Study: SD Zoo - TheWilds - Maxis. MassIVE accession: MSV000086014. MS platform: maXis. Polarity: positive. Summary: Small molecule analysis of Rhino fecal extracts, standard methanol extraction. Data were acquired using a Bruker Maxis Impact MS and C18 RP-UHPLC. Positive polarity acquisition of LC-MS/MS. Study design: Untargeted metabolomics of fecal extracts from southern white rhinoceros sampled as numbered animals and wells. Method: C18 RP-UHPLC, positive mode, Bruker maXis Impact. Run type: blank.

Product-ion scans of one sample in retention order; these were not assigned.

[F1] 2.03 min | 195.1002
84.961:14 123.081:18 125.986:46 128.951:26 132.003:26 141.959:100 143.996:39 150.015:38 157.084:25 158.003:49 158.961:26 159.969:79 169.087:31 173.078:24 176.014:13 176.975:19 177.007:34 181.083:61 183.101:14 186.956:22 193.082:17 195.100:26

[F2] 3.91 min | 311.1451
92.050:14 108.044:38 109.047:2 127.050:3 141.053:3 154.061:10 155.068:7 156.011:37 156.077:100 157.015:3 157.049:2 157.080:8 173.058:8 218.023:9 230.080:4 245.103:11

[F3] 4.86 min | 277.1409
123.079:3 154.078:3 157.016:3 171.037:3 173.052:12 183.036:3 189.046:3 201.046:100 202.053:4 213.921:4 219.057:83 220.060:8

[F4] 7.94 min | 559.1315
121.064:7 123.043:13 123.081:5 137.057:5 167.071:5 181.085:12 195.102:7 209.075:7 211.094:6 221.079:5 221.115:5 223.095:7 239.087:7 255.127:4 269.136:5 295.152:7 311.148:7 313.162:6 329.159:6 385.184:7 557.268:5 559.132:100

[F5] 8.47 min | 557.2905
121.062:17 123.041:100 123.081:18 137.058:40 163.073:16 179.066:16 181.085:60 184.889:17 193.084:18 195.099:32 197.079:29 209.079:32 211.092:15 223.094:33 235.129:22 237.109:33 253.140:15 255.122:39 267.119:25 293.134:19 295.151:22 309.166:16

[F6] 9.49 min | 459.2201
121.063:18 123.041:100 137.057:35 138.065:20 164.081:16 165.053:27 181.085:24 183.063:49 193.082:16 197.077:39 209.077:9 211.092:9 223.097:10 237.110:26 253.104:11 253.137:18 255.120:50 269.138:33 329.157:33 457.242:22 457.305:14 459.220:13

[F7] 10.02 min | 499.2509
121.064:33 123.042:100 137.057:38 163.076:29 177.089:34 179.068:34 181.083:73 183.062:36 193.084:23 195.101:65 197.079:42 209.077:24 221.113:26 223.094:39 237.109:76 251.125:37 253.105:25 255.120:55 295.153:24 309.167:24 311.147:30 497.272:31

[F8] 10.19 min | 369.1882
121.062:16 123.041:100 137.056:18 163.074:18 165.051:17 177.088:18 179.070:42 179.106:27 181.082:44 183.063:61 193.085:13 195.099:20 197.079:23 209.079:39 210.080:13 223.095:26 237.111:59 255.119:53 311.181:14 367.172:20 367.208:19 369.186:53

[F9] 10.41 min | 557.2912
123.042:100 137.057:52 165.050:24 181.083:70 193.082:23 195.099:38 197.079:54 209.079:31 223.095:23 237.109:51 251.128:34 253.105:25 255.120:47 267.119:27 277.142:20 295.152:35 311.146:20 313.161:31 329.155:23 351.178:22 555.286:33 557.291:29

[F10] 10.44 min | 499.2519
123.042:100 137.058:43 177.087:26 179.067:25 179.106:30 181.083:74 183.063:26 193.083:31 195.099:49 197.078:39 221.112:28 223.095:45 235.132:39 237.109:62 251.125:45 253.139:28 255.120:56 295.151:42 309.165:29 311.147:29 369.188:29 497.272:26

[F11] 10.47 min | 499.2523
123.041:100 137.058:33 139.072:17 177.088:25 179.068:17 179.104:18 181.083:63 183.063:20 193.082:18 195.100:33 197.078:28 209.078:18 223.093:27 235.130:28 237.111:53 253.103:23 255.119:39 267.122:15 295.152:31 309.167:19 311.147:33 369.188:18

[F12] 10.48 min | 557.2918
123.040:77 137.057:49 158.964:29 177.088:36 179.068:36 179.103:29 181.083:100 193.085:43 195.100:62 197.080:47 209.081:30 223.093:50 235.131:37 237.109:59 239.127:32 253.138:30 255.123:49 283.112:29 293.137:36 295.151:68 311.146:29 557.296:44

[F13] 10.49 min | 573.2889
123.042:100 137.057:63 177.088:21 179.069:19 181.083:68 183.063:26 193.083:24 195.100:49 197.076:53 209.079:28 211.095:27 237.113:39 239.124:18 253.103:22 253.140:21 255.119:77 269.133:22 295.151:32 311.145:22 329.159:41 571.266:20 573.291:30

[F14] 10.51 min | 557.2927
123.041:100 137.058:66 165.049:26 179.067:38 181.084:95 183.062:31 193.083:22 195.099:39 197.078:40 209.079:36 223.093:40 235.127:25 237.108:44 239.125:24 253.103:26 253.141:39 255.120:48 281.134:24 295.151:34 311.147:37 555.288:29 555.311:31

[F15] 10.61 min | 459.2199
121.062:21 123.042:95 125.020:19 137.057:71 165.053:24 179.067:21 181.084:44 183.062:69 193.083:26 195.096:26 197.078:52 211.092:16 223.094:19 235.130:15 237.110:26 251.126:17 253.139:22 255.120:100 265.107:16 269.136:65 325.161:17 329.155:54

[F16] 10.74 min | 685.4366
123.041:3 137.057:3 179.067:1 181.082:3 195.101:2 197.078:2 209.080:1 211.094:1 255.119:2 271.116:1 295.154:2 311.146:2 323.146:2 325.159:2 329.157:3 337.164:1 341.155:2 369.189:2 381.185:2 385.183:2 683.350:1 685.436:100

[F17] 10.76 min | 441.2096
123.041:100 137.057:57 165.051:35 177.088:39 179.067:31 179.105:34 181.083:84 183.062:39 193.085:24 195.102:32 197.078:39 209.079:29 223.094:24 237.109:83 237.146:29 239.090:23 251.125:24 255.118:71 267.121:27 295.149:32 311.145:43 439.230:40

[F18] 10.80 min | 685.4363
123.043:1 137.059:1 181.084:1 195.099:1 197.080:1 209.081:1 223.093:1 226.951:1 237.107:1 255.122:1 295.152:1 313.162:1 325.158:1 329.156:2 341.158:1 369.191:1 381.188:1 385.191:1 683.442:1 685.437:100

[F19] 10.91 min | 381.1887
124.087:44 158.964:35 226.951:62 247.167:42 293.137:41 295.152:77 309.131:32 311.147:79 313.162:52 323.146:45 325.161:34 327.141:73 329.157:100 338.342:61 339.141:29 341.158:52 343.173:29 351.179:46 353.158:28 367.173:81 369.189:90 381.189:47

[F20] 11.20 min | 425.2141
123.041:83 137.057:33 163.074:25 177.087:30 179.066:26 179.105:43 181.084:70 183.063:30 193.084:30 195.099:44 197.076:24 209.078:39 223.094:46 235.129:25 237.109:100 255.122:29 267.120:21 277.141:22 293.137:22 295.150:65 423.231:29 425.210:59

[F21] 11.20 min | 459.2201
121.063:14 123.041:100 137.057:46 138.065:23 165.051:13 179.068:17 181.084:37 183.061:59 195.098:28 197.078:33 209.078:13 211.093:18 237.108:21 239.089:14 253.139:17 255.120:70 256.125:14 269.135:60 295.150:14 329.157:35 457.235:19 459.224:15

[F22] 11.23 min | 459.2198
121.062:28 123.042:100 137.058:52 138.063:14 165.052:21 179.069:22 181.084:38 183.062:57 193.083:15 195.100:30 197.080:36 221.112:15 223.095:14 237.110:27 251.125:15 253.104:13 253.140:24 255.119:71 269.136:49 311.146:14 329.158:41 459.218:22

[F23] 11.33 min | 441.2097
121.062:29 123.042:100 137.057:32 165.052:22 177.087:17 179.068:19 181.083:56 183.063:27 193.083:31 195.096:23 197.079:36 209.080:26 223.094:17 235.130:20 237.110:41 237.145:23 251.124:33 255.120:52 267.121:16 295.150:21 311.148:33 439.230:24

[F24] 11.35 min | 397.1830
121.061:30 123.041:100 125.020:19 137.057:41 165.050:18 177.090:27 179.104:24 181.083:51 183.062:22 193.085:39 195.098:27 207.098:50 209.078:90 211.093:20 223.093:24 237.110:43 251.087:26 255.120:23 265.105:27 267.121:54 395.198:18 397.187:27

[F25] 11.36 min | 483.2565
121.062:27 123.042:100 137.056:33 165.053:28 181.084:87 183.062:35 193.084:41 195.097:42 209.079:47 221.114:34 223.094:56 235.132:39 237.111:94 251.124:32 255.119:50 293.137:29 293.174:28 295.154:44 351.177:31 353.196:32 481.241:30 483.259:56

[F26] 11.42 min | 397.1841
121.062:16 123.042:62 137.057:29 179.065:16 181.083:35 183.064:25 193.082:42 195.099:21 197.077:22 205.086:16 207.101:42 209.078:100 210.080:25 221.115:21 223.095:37 237.110:50 251.124:18 255.115:23 267.122:60 323.154:23 395.202:27 397.181:25

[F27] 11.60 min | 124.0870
124.088:100

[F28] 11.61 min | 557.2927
123.041:100 137.057:51 165.052:25 179.069:31 181.085:71 183.063:30 193.083:24 195.099:52 197.078:49 209.078:45 223.092:38 237.109:59 251.128:39 253.105:22 255.120:62 267.118:30 271.115:25 295.152:30 311.144:46 313.165:24 329.153:23 555.276:30

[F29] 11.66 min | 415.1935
121.062:22 123.041:100 137.057:28 138.067:11 165.051:19 179.070:11 179.102:9 181.084:21 183.064:23 193.083:12 195.102:13 197.078:27 207.100:14 209.080:68 211.093:17 221.117:13 223.094:23 251.088:15 255.120:36 267.121:11 283.117:10 329.159:9

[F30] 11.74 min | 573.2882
123.042:100 137.057:63 179.067:30 181.083:68 193.084:34 195.099:44 197.078:60 209.081:22 211.095:27 237.108:44 239.088:22 253.104:30 253.140:27 255.121:61 267.118:24 295.154:38 311.145:27 313.161:31 325.159:24 329.158:71 571.299:30 573.291:31

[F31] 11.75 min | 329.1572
95.045:11 121.062:29 123.041:63 125.023:10 132.988:7 136.047:8 137.057:33 139.074:13 165.055:15 181.052:7 181.084:42 183.061:66 195.099:18 197.079:77 237.106:10 253.103:8 253.136:8 255.118:100 256.122:18 269.138:14 327.176:14 329.156:55

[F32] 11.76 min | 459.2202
121.062:16 123.041:100 137.057:71 138.064:23 165.053:38 179.067:19 181.084:46 183.063:72 193.084:20 195.099:34 197.078:41 209.076:20 211.096:14 221.115:12 237.108:32 251.128:22 255.120:80 269.137:61 295.153:13 329.158:26 457.237:21 459.224:14

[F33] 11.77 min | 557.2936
123.041:100 137.057:47 165.053:32 181.084:77 183.063:27 195.098:55 197.078:58 209.077:50 211.095:26 223.093:28 235.130:30 237.111:49 253.140:27 255.120:52 267.120:35 277.141:28 295.150:42 311.146:39 313.162:27 329.157:25 555.270:26 557.291:36

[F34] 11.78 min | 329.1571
90.977:8 121.062:36 123.043:43 125.021:28 136.050:10 137.058:28 138.066:16 147.007:8 165.050:21 179.068:9 181.086:29 182.090:10 183.063:88 184.071:9 195.097:14 197.079:67 198.082:9 237.113:11 253.105:10 255.121:100 327.178:19 329.156:38

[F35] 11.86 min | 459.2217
121.065:20 123.042:100 125.021:19 137.058:58 138.064:28 139.073:14 165.053:21 179.068:18 181.083:42 183.063:62 193.083:27 195.099:30 197.077:39 211.093:20 223.094:16 237.110:29 253.141:15 255.121:67 256.122:14 269.137:61 295.153:14 329.157:38

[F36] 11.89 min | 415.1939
121.064:11 123.041:100 137.058:30 138.063:10 165.052:22 179.067:12 179.105:16 181.084:32 183.062:25 195.099:14 197.079:19 205.082:9 209.078:59 210.083:8 211.093:17 223.096:19 237.110:8 251.092:15 255.120:51 267.119:10 281.134:9 415.198:12

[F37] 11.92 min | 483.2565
121.063:21 123.041:100 137.057:32 177.087:23 179.069:34 181.083:77 183.062:21 193.083:33 195.101:36 197.078:29 209.080:41 223.094:38 235.131:37 237.110:52 251.126:30 255.120:28 295.152:58 351.175:22 353.194:23 481.237:23 481.273:24 483.258:43

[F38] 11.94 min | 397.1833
121.063:19 123.042:66 137.058:19 163.070:15 177.088:22 179.067:21 181.084:35 183.062:32 191.028:20 193.083:42 207.099:39 209.078:100 223.094:33 237.110:33 239.088:18 253.142:16 255.118:29 267.122:46 307.150:15 395.174:16 395.203:21 397.185:26
